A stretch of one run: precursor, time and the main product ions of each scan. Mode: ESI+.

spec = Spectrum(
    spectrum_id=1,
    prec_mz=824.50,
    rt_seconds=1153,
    mz=[184.0734,806.5731,807.5628,808.5866,809.5900,810.6008,811.5981,820.5221,821.5271,822.5413],
    intensity=[44,43,29,66,42,100,53,67,29,99]
)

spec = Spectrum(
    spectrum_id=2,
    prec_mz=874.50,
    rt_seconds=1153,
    mz=[284.3312,472.5787,546.3489,563.3333,678.3679,796.5162,856.5473,858.5689,859.3782,864.5089],
    intensity=[75,80,97,77,61,92,95,86,100,65]
)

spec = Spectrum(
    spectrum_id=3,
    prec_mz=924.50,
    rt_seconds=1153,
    mz=[546.3516,562.3235,563.3336,692.3909,752.3337,903.5879,916.5457,919.5300,920.5484,922.5914],
    intensity=[77,100,59,31,62,33,42,47,45,38]
)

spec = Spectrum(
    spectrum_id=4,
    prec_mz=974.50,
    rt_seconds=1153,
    mz=[546.3536,562.3256,563.3297,950.6442,957.9394,958.5762,959.1024,963.6188,965.5178,972.6730],
    intensity=[35,100,33,43,30,32,28,27,28,32]
)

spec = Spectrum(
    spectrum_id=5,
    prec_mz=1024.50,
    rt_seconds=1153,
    mz=[546.3533,562.3243,563.3302,1000.6586,1005.4487,1007.6030,1008.5931,1012.0870,1017.6107,1018.6326],
    intensity=[37,100,46,19,19,39,28,19,20,27]
)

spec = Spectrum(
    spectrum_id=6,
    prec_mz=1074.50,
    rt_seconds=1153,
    mz=[562.3220,564.3311,796.5302,1053.5986,1053.9530,1058.5509,1060.8730,1067.6541,1067.9515,1071.5131],
    intensity=[100,30,35,29,42,36,60,49,42,42]
)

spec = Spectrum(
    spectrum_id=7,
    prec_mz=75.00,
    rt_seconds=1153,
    mz=[53.0018,53.0373,55.0536,58.0653,59.0481,60.0483,60.0790,61.0305,69.0439,70.0621],
    intensity=[14,3,4,5,100,9,5,13,15,5]
)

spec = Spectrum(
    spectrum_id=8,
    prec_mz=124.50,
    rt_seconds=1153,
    mz=[58.0648,59.0500,59.0733,65.0383,73.0645,77.0384,114.0909,118.0870,121.0285,122.0975],
    intensity=[48,51,17,69,15,19,18,100,64,16]
)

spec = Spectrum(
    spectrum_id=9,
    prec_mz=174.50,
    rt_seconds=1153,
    mz=[89.0667,102.0917,121.0283,135.0435,135.1037,149.0224,158.0916,158.1556,162.1153,170.0970],
    intensity=[21,17,16,25,16,100,16,82,17,19]
)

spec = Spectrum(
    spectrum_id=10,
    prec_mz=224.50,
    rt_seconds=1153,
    mz=[121.0278,145.0995,149.0227,159.0644,177.0560,205.1589,206.1597,217.1077,219.1768,220.1800],
    intensity=[10,13,100,14,11,41,10,12,13,13]
)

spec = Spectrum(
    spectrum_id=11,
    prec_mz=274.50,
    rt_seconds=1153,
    mz=[57.0697,149.0231,150.0266,205.0842],
    intensity=[3,100,22,4]
)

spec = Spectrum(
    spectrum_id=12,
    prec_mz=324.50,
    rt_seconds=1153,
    mz=[147.0810,163.0788,301.1442,302.1503,304.3008,307.2415,315.2205,317.1178,318.1197,319.1165],
    intensity=[26,12,57,13,31,18,17,100,21,16]
)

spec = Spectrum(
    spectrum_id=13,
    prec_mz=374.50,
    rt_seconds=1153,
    mz=[129.0191,149.0234,163.0768,185.0825,259.1570,331.2661,349.2783,355.2827,356.3914,361.2236],
    intensity=[60,38,22,100,61,16,19,30,41,44]
)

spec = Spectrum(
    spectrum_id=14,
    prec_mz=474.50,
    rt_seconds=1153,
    mz=[341.0157,387.3236,405.3327,429.0930,445.1156,445.3275,447.3445,463.3376,464.3424,465.3303],
    intensity=[41,40,47,40,53,54,44,100,31,30]
)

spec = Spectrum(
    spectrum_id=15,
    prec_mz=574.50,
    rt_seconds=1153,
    mz=[341.3092,403.1507,503.2548,559.4750,561.3165,561.4864,562.3294,563.3350,564.3311,565.3350],
    intensity=[8,7,28,9,9,7,100,42,21,18]
)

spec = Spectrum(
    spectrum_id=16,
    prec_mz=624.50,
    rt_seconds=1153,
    mz=[184.0742,341.3071,355.0716,610.1868,611.1884,612.1865,613.2083,614.4423,615.4391,617.4502],
    intensity=[47,51,72,100,58,46,68,80,84,54]
)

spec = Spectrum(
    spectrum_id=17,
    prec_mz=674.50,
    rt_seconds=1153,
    mz=[165.0898,184.0718,227.1986,443.3505,461.3599,462.3640,654.4182,655.4241,658.4700,659.3693],
    intensity=[77,63,36,75,77,32,100,43,77,40]
)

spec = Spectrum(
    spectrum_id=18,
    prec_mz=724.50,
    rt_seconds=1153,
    mz=[184.0725,227.2010,562.3276,701.5482,702.4944,703.4998,713.3040,713.4918,718.5387,720.4075],
    intensity=[81,37,23,25,100,30,20,23,24,16]
)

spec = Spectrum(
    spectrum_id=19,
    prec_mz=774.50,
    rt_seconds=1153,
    mz=[184.0741,737.4527,758.5751,759.5806,760.5855,761.5875,766.5733,767.4597,768.5930,770.5154],
    intensity=[45,7,100,51,35,11,5,6,5,5]
)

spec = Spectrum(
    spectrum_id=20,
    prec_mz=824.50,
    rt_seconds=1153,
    mz=[184.0736,804.5521,806.5646,808.5902,809.5841,810.5973,811.5992,820.5275,821.5199,822.5369],
    intensity=[57,29,51,90,55,100,78,65,19,98]
)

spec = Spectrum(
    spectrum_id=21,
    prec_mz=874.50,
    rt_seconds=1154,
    mz=[284.3301,546.3551,562.3324,796.5265,797.5268,851.5021,854.5778,855.5858,858.4556,869.5438],
    intensity=[72,81,67,87,55,100,93,49,56,48]
)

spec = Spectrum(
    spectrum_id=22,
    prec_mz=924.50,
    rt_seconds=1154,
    mz=[546.3526,562.3238,563.3271,828.2883,902.0370,908.2902,919.5458,920.5417,921.9967,922.5530],
    intensity=[48,100,25,22,21,22,19,39,37,22]
)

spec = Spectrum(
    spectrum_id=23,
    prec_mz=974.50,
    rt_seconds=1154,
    mz=[546.3574,562.3217,900.2043,902.1871,954.4023,958.1395,963.5652,964.5850,965.4006,965.5626],
    intensity=[45,100,41,26,27,32,50,24,27,26]
)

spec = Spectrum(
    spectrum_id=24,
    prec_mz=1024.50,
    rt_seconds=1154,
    mz=[546.3582,562.3245,563.3352,1003.5242,1007.6297,1009.5930,1014.5604,1016.6879,1016.8771,1022.5992],
    intensity=[22,100,32,22,32,26,24,21,21,46]
)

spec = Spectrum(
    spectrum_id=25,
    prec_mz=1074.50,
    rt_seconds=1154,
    mz=[284.3333,562.3340,563.3329,796.5487,1051.5986,1052.6125,1055.5186,1061.3889,1063.5389,1072.8700],
    intensity=[32,100,41,39,30,49,55,33,46,45]
)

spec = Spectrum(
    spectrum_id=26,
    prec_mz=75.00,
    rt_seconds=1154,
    mz=[53.0025,53.0378,55.0540,57.0324,59.0499,60.0522,60.0817,61.0281,68.0468,69.0439],
    intensity=[19,4,5,5,100,8,6,4,5,18]
)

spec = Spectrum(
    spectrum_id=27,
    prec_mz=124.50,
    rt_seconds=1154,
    mz=[58.0652,59.0489,59.0717,65.0380,73.0643,77.0385,93.0365,114.0885,118.0861,121.0281],
    intensity=[92,66,25,94,17,17,21,18,100,69]
)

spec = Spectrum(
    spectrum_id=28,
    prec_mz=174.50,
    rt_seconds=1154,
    mz=[65.0376,73.0636,121.0289,133.0630,135.0444,135.0943,149.0226,150.0255,158.1515,162.1109],
    intensity=[17,14,27,14,24,22,100,23,55,17]
)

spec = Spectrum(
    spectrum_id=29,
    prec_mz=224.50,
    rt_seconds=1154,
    mz=[121.0306,149.0229,159.0668,165.0589,177.0560,179.1140,205.1602,219.1748,220.1824,222.1110],
    intensity=[9,100,11,9,8,9,23,10,11,9]
)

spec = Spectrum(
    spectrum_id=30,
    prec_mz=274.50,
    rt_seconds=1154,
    mz=[121.0288,149.0230,150.0268,205.0858],
    intensity=[3,100,11,5]
)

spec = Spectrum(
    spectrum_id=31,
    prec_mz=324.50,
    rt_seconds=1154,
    mz=[147.0799,149.0242,163.0783,240.2634,301.1429,302.1436,304.3010,317.1186,318.1203,319.1147],
    intensity=[24,13,9,10,73,12,34,100,27,14]
)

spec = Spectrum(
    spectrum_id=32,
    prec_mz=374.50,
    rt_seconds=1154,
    mz=[129.0175,149.0228,163.0747,185.0812,259.1557,331.2642,349.2736,355.2888,356.3891,361.2235],
    intensity=[69,25,19,100,59,18,18,15,33,44]
)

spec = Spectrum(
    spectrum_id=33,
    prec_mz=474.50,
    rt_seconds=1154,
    mz=[341.0157,387.3244,405.3348,429.0880,445.1139,445.3330,447.3457,459.3041,461.3178,463.3387],
    intensity=[53,43,52,34,67,55,41,33,36,100]
)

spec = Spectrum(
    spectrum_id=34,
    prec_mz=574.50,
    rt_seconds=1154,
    mz=[301.1422,317.1136,341.3045,403.1466,503.2532,559.4691,562.3254,563.3310,564.3265,565.3371],
    intensity=[17,29,11,13,25,10,100,41,20,16]
)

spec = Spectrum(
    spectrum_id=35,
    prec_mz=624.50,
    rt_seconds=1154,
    mz=[184.0724,227.1998,341.3042,355.0692,610.1849,611.1779,612.1823,613.1978,614.4489,615.4437],
    intensity=[41,51,52,47,95,59,57,70,100,72]
)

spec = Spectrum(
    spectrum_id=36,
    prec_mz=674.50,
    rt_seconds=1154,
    mz=[165.0899,184.0719,227.1984,443.3484,461.3617,462.3600,654.4201,655.4246,658.4687,659.4661],
    intensity=[66,62,42,63,100,28,93,41,88,33]
)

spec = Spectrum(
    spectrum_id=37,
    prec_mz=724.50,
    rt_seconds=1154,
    mz=[184.0740,227.1995,685.4744,702.5057,703.5099,706.4811,708.4951,711.5522,713.3074,718.5599],
    intensity=[100,43,22,90,50,26,29,23,35,28]
)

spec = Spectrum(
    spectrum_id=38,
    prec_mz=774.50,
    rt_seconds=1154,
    mz=[184.0725,185.0757,737.4498,758.5689,759.5729,760.5781,761.5837,762.5854,766.5631,767.4510],
    intensity=[46,5,5,100,47,33,12,4,4,5]
)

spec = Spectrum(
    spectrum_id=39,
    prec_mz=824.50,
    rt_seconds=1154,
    mz=[184.0744,806.5616,807.5545,808.5817,809.6105,810.5930,811.6141,820.5248,821.5298,822.5314],
    intensity=[62,58,30,63,62,100,46,61,45,85]
)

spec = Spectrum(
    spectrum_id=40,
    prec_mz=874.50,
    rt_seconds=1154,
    mz=[284.3314,546.3448,562.3311,796.5453,798.5286,854.5829,855.5405,856.5079,861.4495,871.5085],
    intensity=[52,46,84,100,42,53,61,79,49,44]
)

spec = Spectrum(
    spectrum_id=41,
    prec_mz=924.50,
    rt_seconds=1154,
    mz=[546.3572,562.3268,694.3911,698.3786,752.3438,796.5285,905.5042,910.4487,919.5425,922.0140],
    intensity=[49,100,36,52,52,52,65,36,40,44]
)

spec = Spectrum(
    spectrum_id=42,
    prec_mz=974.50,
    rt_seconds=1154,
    mz=[546.3604,562.3302,563.3245,564.3221,951.5938,953.7253,959.4352,962.0238,963.5524,966.5629],
    intensity=[72,91,85,45,47,52,47,52,100,64]
)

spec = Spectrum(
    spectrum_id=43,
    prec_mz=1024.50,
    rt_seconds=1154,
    mz=[546.3506,562.3282,563.3287,1002.4766,1004.3644,1005.4747,1006.6790,1007.5600,1007.6213,1018.3861],
    intensity=[36,100,34,18,30,18,29,24,24,20]
)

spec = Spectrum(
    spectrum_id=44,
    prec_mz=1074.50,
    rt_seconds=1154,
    mz=[562.3286,1051.3851,1051.5945,1052.6085,1053.9502,1054.4919,1054.9476,1056.2560,1061.3406,1071.5187],
    intensity=[84,26,27,35,100,26,67,32,38,38]
)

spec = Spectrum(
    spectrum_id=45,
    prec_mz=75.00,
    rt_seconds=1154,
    mz=[53.0011,53.0369,58.0296,59.0488,60.0505,61.0275,65.0361,69.0445,70.0661,72.0817],
    intensity=[16,5,4,100,8,6,5,31,8,4]
)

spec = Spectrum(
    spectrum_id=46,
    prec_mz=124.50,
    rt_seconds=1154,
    mz=[58.0644,59.0481,59.0723,65.0381,93.0320,118.0853,120.0770,121.0276,122.0331,122.0957],
    intensity=[41,31,11,88,23,76,9,100,9,21]
)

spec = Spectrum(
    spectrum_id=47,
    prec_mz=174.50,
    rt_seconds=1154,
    mz=[65.0390,73.0640,121.0306,135.0464,135.1101,149.0241,150.0294,158.1556,159.1600,162.1147],
    intensity=[18,9,22,8,9,100,25,58,10,11]
)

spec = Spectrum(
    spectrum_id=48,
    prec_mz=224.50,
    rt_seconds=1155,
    mz=[65.0403,121.0302,149.0244,150.0289,159.0667,205.1603,206.1647,219.1760,220.1897,222.1153],
    intensity=[5,14,100,10,7,17,6,7,5,6]
)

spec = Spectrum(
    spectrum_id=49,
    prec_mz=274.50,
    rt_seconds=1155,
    mz=[57.0699,121.0291,149.0231,150.0271,205.0870],
    intensity=[4,4,100,11,6]
)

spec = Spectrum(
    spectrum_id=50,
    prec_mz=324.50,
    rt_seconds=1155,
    mz=[147.0799,149.0211,301.1395,302.1470,304.3007,307.2278,313.2395,317.1139,318.1141,319.1152],
    intensity=[14,14,75,18,20,14,11,100,23,15]
)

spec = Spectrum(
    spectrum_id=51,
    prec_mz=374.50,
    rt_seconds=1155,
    mz=[129.0168,138.9998,149.0224,163.0735,185.0793,259.1527,331.2618,355.2802,356.3829,361.2219],
    intensity=[58,13,21,18,100,63,19,20,31,36]
)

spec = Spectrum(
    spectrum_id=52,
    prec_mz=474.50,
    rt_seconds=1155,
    mz=[341.0186,387.3299,445.1224,445.3348,447.3425,451.3435,459.3138,461.3304,463.3434,464.3484],
    intensity=[44,32,43,44,47,37,37,36,100,39]
)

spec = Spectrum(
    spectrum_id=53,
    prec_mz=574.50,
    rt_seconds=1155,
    mz=[301.1411,317.1162,403.1432,503.2530,559.4683,561.4899,562.3295,563.3319,564.3365,565.3453],
    intensity=[22,25,13,25,15,12,100,44,18,21]
)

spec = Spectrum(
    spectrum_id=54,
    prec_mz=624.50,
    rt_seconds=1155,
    mz=[227.2008,355.0676,610.1788,611.1806,612.1793,613.2030,614.4460,615.4349,617.4510,619.4648],
    intensity=[39,52,74,53,41,64,100,73,40,51]
)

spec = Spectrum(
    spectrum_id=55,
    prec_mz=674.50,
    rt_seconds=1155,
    mz=[165.0905,184.0724,227.2009,443.3529,461.3636,462.3647,654.4196,655.4214,658.4709,659.3773],
    intensity=[83,71,37,82,100,34,100,51,89,49]
)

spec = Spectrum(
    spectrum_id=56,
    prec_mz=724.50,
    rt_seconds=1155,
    mz=[184.0746,227.2030,383.2059,701.5558,702.5014,703.5139,709.4438,713.3116,717.5579,718.5515],
    intensity=[100,30,21,30,89,41,38,28,33,31]
)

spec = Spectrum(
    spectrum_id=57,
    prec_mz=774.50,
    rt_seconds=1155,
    mz=[184.0741,185.0779,399.1801,737.4504,758.5707,759.5760,760.5870,761.5779,762.5685,766.5586],
    intensity=[65,9,5,6,100,49,32,11,5,5]
)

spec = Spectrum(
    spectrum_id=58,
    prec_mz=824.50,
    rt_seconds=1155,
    mz=[184.0715,804.5323,806.5571,808.5816,809.5842,810.5929,811.6089,820.5127,821.5298,822.5292],
    intensity=[54,29,42,78,36,100,50,39,33,64]
)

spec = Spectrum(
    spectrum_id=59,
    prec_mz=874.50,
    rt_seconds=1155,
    mz=[284.3340,562.3224,588.5030,618.4493,851.6099,854.5879,855.5563,856.5250,862.6572,869.5486],
    intensity=[100,79,73,50,59,74,72,90,49,71]
)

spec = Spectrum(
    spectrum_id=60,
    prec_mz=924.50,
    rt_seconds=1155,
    mz=[562.3284,563.3341,696.3708,826.2422,900.5838,901.4171,917.4169,919.5517,920.5042,921.4680],
    intensity=[100,47,44,41,56,37,39,53,37,39]
)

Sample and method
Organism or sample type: Homo sapiens
Acquired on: TripleTOF 5600+
Study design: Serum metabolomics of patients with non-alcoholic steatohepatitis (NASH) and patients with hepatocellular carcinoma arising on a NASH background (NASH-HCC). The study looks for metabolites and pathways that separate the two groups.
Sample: clinical group: NASH without carcinoma; method: SWATH positive mode; material: serum
Study: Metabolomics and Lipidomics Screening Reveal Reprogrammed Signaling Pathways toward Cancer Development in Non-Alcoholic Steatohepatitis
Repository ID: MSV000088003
